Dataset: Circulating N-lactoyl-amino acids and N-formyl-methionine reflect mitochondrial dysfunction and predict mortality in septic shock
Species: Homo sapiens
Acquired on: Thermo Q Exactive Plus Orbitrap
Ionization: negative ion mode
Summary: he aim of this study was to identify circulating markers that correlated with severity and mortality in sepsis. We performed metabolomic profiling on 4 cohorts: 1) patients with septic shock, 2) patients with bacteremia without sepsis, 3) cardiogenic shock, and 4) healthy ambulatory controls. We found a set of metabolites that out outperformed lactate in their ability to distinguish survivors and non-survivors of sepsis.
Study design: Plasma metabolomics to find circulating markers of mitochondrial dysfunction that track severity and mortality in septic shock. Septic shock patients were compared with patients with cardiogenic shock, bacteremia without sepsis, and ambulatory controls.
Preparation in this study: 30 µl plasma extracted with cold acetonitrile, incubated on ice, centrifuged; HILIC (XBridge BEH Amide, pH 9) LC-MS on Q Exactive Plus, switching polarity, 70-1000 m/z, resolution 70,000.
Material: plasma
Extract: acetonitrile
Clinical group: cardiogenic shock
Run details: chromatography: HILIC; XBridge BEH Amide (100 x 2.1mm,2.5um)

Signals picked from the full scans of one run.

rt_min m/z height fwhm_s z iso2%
1.46 158.061 2.5e7 5 1 1
1.46 225.070 1.2e7 5 2 -
1.46 144.046 2.4e6 5 1 -
1.46 242.013 1.3e6 6 1 4
1.46 232.059 1.0e6 11 2 -
1.46 197.155 9.8e5 5 - -
1.46 226.068 9.1e5 5 2 -
1.46 297.244 8.2e5 5 1 -
1.48 73.030 1.0e6 59 - -
1.48 169.123 7.7e5 11 1 -
1.48 195.139 7.1e5 6 - -
1.48 293.212 6.5e5 5 1 -
1.50 115.040 4.9e6 7 1 -
1.50 101.061 3.9e6 20 - -
1.50 866.591 9.0e5 7 1 -
1.50 864.576 8.6e5 7 1 -
1.50 247.073 6.7e5 6 - -
1.52 293.176 1.1e7 6 1 2
1.52 137.024 4.5e6 6 1 -
1.52 840.576 4.1e6 7 1 -
1.52 196.046 2.2e6 6 1 -
1.52 421.224 1.5e6 7 1 -
1.52 183.139 1.4e6 7 1 -
1.52 157.087 1.1e6 7 1 -
1.52 868.607 1.1e6 7 1 28
1.52 236.106 7.6e5 6 1 27
1.52 192.981 6.6e5 9 - -
1.52 193.123 6.6e5 7 1 -
1.52 593.479 6.2e5 8 1 -
1.54 283.109 2.1e6 8 1 -
1.54 842.590 2.1e6 7 1 -
1.54 762.508 1.9e6 6 1 -
1.54 764.524 1.6e6 6 1 -
1.54 748.529 1.4e6 5 1 -
1.54 750.545 1.2e6 6 1 15
1.54 844.607 1.2e6 8 1 17
1.54 722.514 1.2e6 6 1 28
1.54 445.333 1.0e6 6 1 -
1.54 746.514 7.7e5 5 1 -
1.56 816.577 5.8e6 8 1 -
1.56 313.120 2.8e6 6 1 -
1.56 738.509 2.6e6 5 1 28
1.56 766.539 2.3e6 6 1 15
1.56 162.056 2.1e6 6 1 -
1.56 155.071 8.2e5 7 1 -
1.56 799.561 7.1e5 9 1 -
1.58 157.123 3.5e6 7 1 -
1.58 216.034 7.7e5 7 - -
1.58 714.508 7.1e5 5 1 29
1.58 310.089 6.5e5 6 1 -
1.59 387.185 3.2e6 6 1 4
1.59 279.614 1.1e6 6 2 -
1.59 185.118 9.6e5 6 1 -
1.59 246.075 7.9e5 7 2 -
1.59 148.040 7.8e5 6 - -
1.59 167.020 7.1e5 6 - -
1.61 165.092 7.7e6 5 1 -
1.61 143.108 5.4e6 5 1 -
1.61 280.622 4.5e6 5 2 -
1.61 885.550 2.3e6 4 1 22
1.61 82.954 1.4e6 6 - -
1.61 101.025 8.5e5 6 - -
1.61 98.025 8.1e5 13 - -
1.61 187.134 7.6e5 7 1 -
1.61 509.289 7.6e5 4 1 -
1.61 295.087 6.5e5 6 - -
1.61 213.150 6.2e5 5 - -
1.63 210.067 4.0e6 5 1 -
1.63 182.046 1.7e6 12 1 -
1.63 134.895 6.1e5 5 - -
1.67 129.056 7.9e7 14 1 1
1.69 209.082 5.4e6 6 1 1
1.71 582.378 4.9e6 5 1 7
1.71 602.347 2.3e6 6 1 -
1.71 254.623 1.6e6 6 2 -
1.71 565.363 7.1e5 5 1 -
1.71 604.363 6.1e5 6 1 -
1.73 578.347 7.9e6 6 1 -
1.73 580.363 5.7e6 6 1 -
1.73 561.331 1.3e6 6 1 -
1.73 563.347 8.5e5 6 1 -
1.75 554.347 2.7e7 6 1 5
1.75 537.331 4.1e6 6 1 6
1.75 500.279 2.3e6 6 1 -
1.75 557.321 1.5e6 7 1 5
1.75 480.309 1.3e6 5 1 5
1.75 179.057 1.2e6 7 - -
1.75 524.278 7.9e5 6 1 -
1.77 255.631 5.0e6 7 2 -
1.77 478.294 7.2e5 6 1 -
1.81 179.058 1.9e6 6 1 -
1.81 476.278 1.6e6 7 1 -
1.81 146.966 1.1e6 14 - -
1.83 87.009 2.8e6 7 1 -
1.83 452.279 7.0e5 7 1 -
1.85 90.019 1.9e6 11 - -
1.85 114.020 6.7e5 12 - -
1.87 295.087 7.3e5 12 1 4
1.87 134.895 6.3e5 13 - -
1.93 254.982 2.6e6 9 1 5
1.95 115.040 1.2e7 15 1 1
1.99 115.076 1.3e6 15 1 -
1.99 242.176 9.1e5 19 1 -
2.01 78.919 1.8e6 4 - -
2.01 165.056 6.8e5 18 1 -
2.07 80.917 2.4e7 7 - -
2.09 78.919 1.8e7 6 - -
2.11 140.919 2.0e6 16 - -
2.11 142.917 2.0e6 7 1 -
2.11 178.844 1.8e6 18 - -
2.11 180.827 8.8e5 11 - -
2.13 182.825 1.6e6 11 - -
2.13 184.823 7.6e5 11 - -
2.13 160.843 7.4e5 11 - -
2.13 247.120 6.1e5 20 1 -
2.15 80.917 2.5e7 11 - -
2.15 78.919 2.1e7 13 - -
2.15 180.842 1.8e6 18 - -
2.15 574.252 1.1e6 13 1 98
2.19 121.030 1.1e6 19 1 -
2.19 72.993 1.0e6 14 1 -
2.19 100.004 7.8e5 14 1 -
2.25 580.363 1.5e6 27 1 -
2.25 582.378 1.3e6 28 1 6
2.25 151.051 9.6e5 11 1 -
2.29 578.347 2.4e6 23 1 -
2.31 554.347 9.0e6 22 1 6
2.31 101.025 3.3e6 14 1 1
2.31 101.061 1.7e6 61 - -
2.31 107.051 1.3e6 14 - -
2.33 131.071 4.1e6 16 1 -
2.33 537.331 1.6e6 23 1 5
2.37 255.631 3.1e6 30 2 -
2.37 500.279 1.2e6 22 1 -
2.50 476.278 9.5e5 23 - -
2.50 217.073 7.4e5 14 1 -
2.54 80.917 2.0e6 11 - -
2.54 78.919 1.8e6 10 - -
2.54 165.042 7.3e5 10 1 -
2.56 87.009 2.6e6 4 - -
2.56 94.981 1.8e6 10 - -
2.56 90.019 1.6e6 4 - -
2.56 85.005 1.2e6 80 - -
2.56 115.040 1.1e6 16 1 -
2.56 155.002 7.8e5 87 1 4
2.59 75.009 2.1e6 11 1 -
2.59 288.620 2.1e6 10 2 -
2.59 172.958 1.1e6 10 - -
2.61 103.004 1.3e6 11 1 -
2.61 116.929 1.1e6 19 - -
2.63 87.009 2.1e7 5 1 1
2.63 448.307 1.1e6 15 1 5
2.65 87.009 2.3e7 6 1 1
2.65 327.077 8.0e5 26 1 -
2.65 213.017 7.4e5 14 1 38
2.67 90.019 1.6e7 7 - -
2.69 90.019 1.7e7 9 - -
2.71 87.009 2.1e7 6 - -
2.71 165.078 5.4e6 9 1 -
2.79 87.009 1.8e7 14 - -
2.79 90.019 1.3e7 14 - -
2.79 345.088 2.3e6 15 1 5
2.79 293.055 7.1e5 12 1 32
2.81 178.051 2.3e6 4 - -
2.81 143.108 6.7e5 21 - -
2.83 117.056 2.5e7 23 1 1
2.86 118.059 1.4e6 23 1 -
2.96 83.025 9.5e5 70 1 -
2.98 259.051 6.0e5 13 1 5
3.07 141.017 3.3e6 84 1 1
3.17 186.056 1.8e6 12 1 -
3.17 142.066 9.7e5 12 - -
3.17 250.949 6.1e5 7 - -
3.19 135.031 1.8e7 8 1 -
3.19 191.020 1.1e7 11 1 1
3.19 171.008 2.4e6 7 1 34
3.19 286.925 1.3e6 7 1 106
3.19 152.884 1.3e6 9 - -
3.19 150.887 1.1e6 9 - -
3.19 85.030 7.6e5 8 - -
3.21 279.039 8.0e7 8 1 32
3.21 129.019 8.9e6 12 - -
3.21 243.062 8.2e6 8 1 1
3.21 92.928 7.2e6 8 - -
3.21 94.925 5.0e6 13 - -
3.21 134.895 2.9e6 15 - -
3.21 238.049 1.5e6 8 1 34
3.21 111.020 1.5e6 8 1 -
3.21 294.994 1.2e6 8 1 -
3.21 96.922 8.3e5 5 - -
3.23 178.051 2.1e7 8 1 -
3.23 89.025 1.9e6 24 - -
3.23 309.102 1.5e6 11 1 3
3.23 221.030 9.5e5 12 1 -
3.23 96.970 8.0e5 11 - -
3.23 214.028 6.8e5 8 1 32
3.23 134.061 6.2e5 8 1 -
3.27 112.052 2.1e7 9 1 -
3.27 161.009 7.6e5 14 - -
3.27 239.093 7.1e5 11 1 -
3.29 148.028 9.4e6 8 1 34
3.29 181.051 8.3e6 11 1 1
3.29 181.000 1.1e6 13 1 -
3.29 263.064 7.9e5 12 - -
3.31 117.019 1.1e6 10 1 -
3.31 208.935 7.4e5 14 - -
3.33 164.058 7.8e5 7 1 -
3.41 281.055 3.5e6 10 1 32
3.47 157.037 1.5e6 9 1 -
3.56 309.102 2.0e6 6 1 4
3.62 263.628 4.3e6 6 2 -
3.62 528.264 2.8e6 6 1 4
3.62 198.954 9.2e5 30 - -
3.64 241.120 6.3e5 9 1 -
3.66 263.104 3.0e7 6 1 1
3.66 103.040 2.5e6 6 - -
3.66 145.062 1.3e6 6 1 15
3.66 106.059 1.2e6 5 - -
3.68 112.986 1.3e6 15 1 -
3.68 283.083 1.2e6 6 1 -
3.70 124.991 1.1e7 5 1 5
3.70 92.928 5.1e6 14 - -
3.70 218.092 3.9e6 6 1 -
3.70 215.073 2.9e6 6 1 -
3.70 89.025 2.5e6 25 - -
3.70 221.111 1.2e6 5 1 -
3.70 104.044 1.2e6 6 1 -
3.70 75.009 9.6e5 22 - -
3.70 85.005 9.6e5 97 - -
3.70 217.096 8.9e5 5 - -
3.70 214.077 6.5e5 5 - -
3.72 106.059 1.4e7 6 1 1
3.72 151.026 4.2e6 6 1 1
3.72 101.025 3.6e6 5 1 -
3.72 329.093 2.1e6 11 1 4
3.72 165.078 1.8e6 12 1 -
3.72 73.030 9.9e5 30 - -
3.72 213.045 8.2e5 12 1 5
3.74 197.808 1.3e6 4 - -
3.74 160.842 1.1e6 4 - -
3.74 162.839 1.1e6 4 - -
3.74 195.811 9.8e5 4 - -
3.74 199.805 6.3e5 5 - -
3.78 92.928 9.1e6 5 - -
3.78 194.046 4.1e6 5 1 -
3.78 464.302 3.5e6 6 1 5
3.80 94.925 6.5e6 13 - -
3.80 134.895 4.9e6 16 - -
3.80 216.981 2.4e6 5 1 4
3.80 136.892 1.5e6 16 - -
3.80 208.935 1.3e6 9 - -
3.80 96.922 1.2e6 16 - -
3.80 101.061 1.1e6 80 - -
3.82 92.928 9.3e6 7 - -
3.82 194.906 8.1e5 16 - -
3.82 116.929 6.5e5 23 - -
3.85 597.184 1.9e6 9 1 42
3.85 225.025 1.6e6 9 1 3
3.85 162.843 8.6e5 12 - -
3.85 164.840 7.4e5 12 - -
3.85 315.042 7.2e5 12 1 -
3.85 246.992 6.6e5 6 1 -
3.87 96.970 7.3e5 21 - -
3.87 213.017 7.3e5 9 1 36
3.87 201.027 6.3e5 14 1 -
3.87 152.884 6.1e5 18 - -
3.89 366.068 7.1e5 5 - -
3.91 92.928 6.7e6 8 - -
3.91 117.056 1.0e6 6 - -
3.91 82.954 9.4e5 21 - -
3.91 268.801 6.7e5 16 - -
3.95 129.019 2.2e6 8 1 -
4.04 155.010 1.2e6 6 - -
4.04 111.020 1.2e6 6 - -
4.06 203.083 1.7e7 7 1 -
4.08 261.041 1.0e6 7 1 36
4.11 89.025 4.5e8 7 1 1
4.11 92.035 3.9e8 7 1 1
4.11 199.038 3.1e7 8 1 31
4.11 190.052 2.9e7 7 1 1
4.11 223.082 2.5e7 8 1 1
4.11 187.042 1.8e7 7 1 1
4.11 193.062 1.0e7 7 - -
4.11 189.056 7.5e6 7 - -
4.11 186.046 4.8e6 7 1 24
4.11 261.079 4.6e6 7 1 2
4.11 264.089 3.9e6 7 1 -
4.11 253.093 3.2e6 6 1 -
4.11 224.022 2.6e6 6 - -
4.11 256.103 2.6e6 6 1 -
4.11 192.066 2.5e6 7 - -
4.11 206.067 1.8e6 8 1 -
4.11 221.012 1.8e6 6 - -
4.11 215.033 1.8e6 9 1 36
4.11 425.147 1.5e6 7 1 -
4.11 87.009 1.5e6 7 - -
4.11 428.157 1.3e6 6 1 -
4.11 357.067 1.3e6 8 1 -
4.11 260.082 1.2e6 7 1 45
4.11 204.048 1.1e6 7 - -
4.11 90.019 1.1e6 7 - -
4.11 182.066 1.1e6 6 - -
4.11 227.032 1.0e6 6 - -
4.11 263.092 9.3e5 7 - -
4.11 179.056 7.1e5 7 - -
4.11 335.116 6.1e5 7 - -
4.13 164.072 2.1e7 7 1 -
4.13 105.047 1.6e7 7 1 -
4.13 163.061 5.5e6 8 1 2
4.13 360.077 1.1e6 8 1 -
4.13 171.027 6.6e5 11 - -
4.15 105.047 1.7e7 8 1 -
4.15 103.040 9.6e6 11 1 -
4.15 203.064 1.2e6 6 - -
4.15 206.074 9.8e5 6 1 -
4.15 204.068 6.5e5 9 - -
4.19 429.130 8.9e5 6 1 -
4.21 313.098 2.6e6 6 1 4
4.23 189.041 6.1e6 5 1 -
4.23 201.058 6.8e5 12 - -
4.25 89.025 4.5e7 7 - -
4.25 130.087 4.4e7 7 1 -
4.25 131.091 2.9e6 7 1 -
4.27 811.824 3.7e6 6 1 33
4.27 269.055 6.7e5 7 1 37
4.29 130.051 2.1e6 6 1 -
4.29 135.068 1.1e6 6 - -
4.29 88.041 6.1e5 6 - -
4.31 243.062 4.6e6 8 1 1
4.36 218.103 4.9e6 6 1 -
4.36 254.080 6.1e5 6 - -
4.38 183.016 1.9e7 9 1 1
4.38 140.010 8.5e5 8 - -
4.38 240.975 8.2e5 10 1 33
4.40 165.005 1.5e6 11 1 -
4.42 119.035 7.2e6 9 1 1
4.42 216.088 6.6e5 6 1 -
4.44 130.087 3.3e7 6 1 -
4.50 160.062 1.9e6 6 1 -
4.52 256.060 2.3e6 9 1 31
4.52 151.061 1.0e6 7 1 -
4.52 187.038 9.8e5 7 1 34
4.54 116.035 2.1e6 6 1 -
4.56 148.044 5.7e6 9 1 4
4.56 75.009 1.5e6 9 1 3
4.63 144.030 8.3e5 8 1 -
4.65 328.107 2.0e6 5 1 3
4.65 151.007 1.6e6 7 1 4
4.65 157.026 8.6e5 5 1 -
4.65 281.108 6.4e5 6 1 -
4.67 176.093 1.5e6 6 1 -
4.76 468.171 8.0e5 6 1 -
4.78 180.067 1.2e7 7 1 -
4.78 139.026 1.1e7 8 1 1
4.78 165.005 1.1e7 8 1 1
4.78 183.029 1.6e6 11 1 -
4.78 365.071 7.0e5 7 1 -
4.80 182.032 8.7e7 11 1 1
4.80 387.053 3.9e6 9 1 1
4.80 96.021 2.3e6 9 1 -
4.80 592.074 1.4e6 8 1 -
4.82 239.991 8.5e5 12 - -
4.86 199.969 9.0e6 8 1 9
4.86 329.029 1.4e6 6 1 5
4.88 116.072 4.6e7 7 1 -
4.88 146.046 3.3e6 7 1 -
4.88 83.025 1.2e6 61 - -
4.88 79.957 9.3e5 5 - -
4.88 146.082 6.2e5 7 - -
4.90 124.007 4.3e7 7 1 4
4.90 128.035 4.1e7 6 1 1
4.90 271.004 3.5e6 7 1 9
4.90 249.022 2.4e6 6 1 9
4.90 129.039 2.3e6 6 1 -
4.90 308.099 2.1e6 8 1 -
4.90 281.067 7.7e5 7 1 -
4.96 105.019 5.3e6 4 - -
4.96 293.069 6.3e5 6 1 -
5.02 128.072 7.5e5 7 - -
5.02 245.043 6.5e5 7 - -
5.04 114.056 2.4e7 7 1 -
5.04 149.055 3.2e6 3 - -
5.04 85.030 1.8e6 3 - -
5.04 242.052 1.6e6 16 - -
5.04 89.043 1.2e6 3 - -
5.04 196.059 1.0e6 6 - -
5.04 248.072 1.0e6 15 - -
5.04 139.007 8.0e5 6 - -
5.04 180.034 7.9e5 7 - -
5.04 314.119 6.1e5 11 - -
5.06 92.035 2.9e7 3 - -
5.06 71.014 2.1e7 6 - -
5.06 101.025 1.5e7 3 - -
5.06 74.024 1.2e7 3 - -
5.06 105.019 1.1e7 11 1 1
5.06 294.120 7.4e6 5 1 -
5.06 300.140 4.2e6 5 1 -
5.06 171.078 2.4e6 6 1 -
5.06 351.141 2.4e6 6 1 -
5.06 163.025 1.6e6 20 1 -
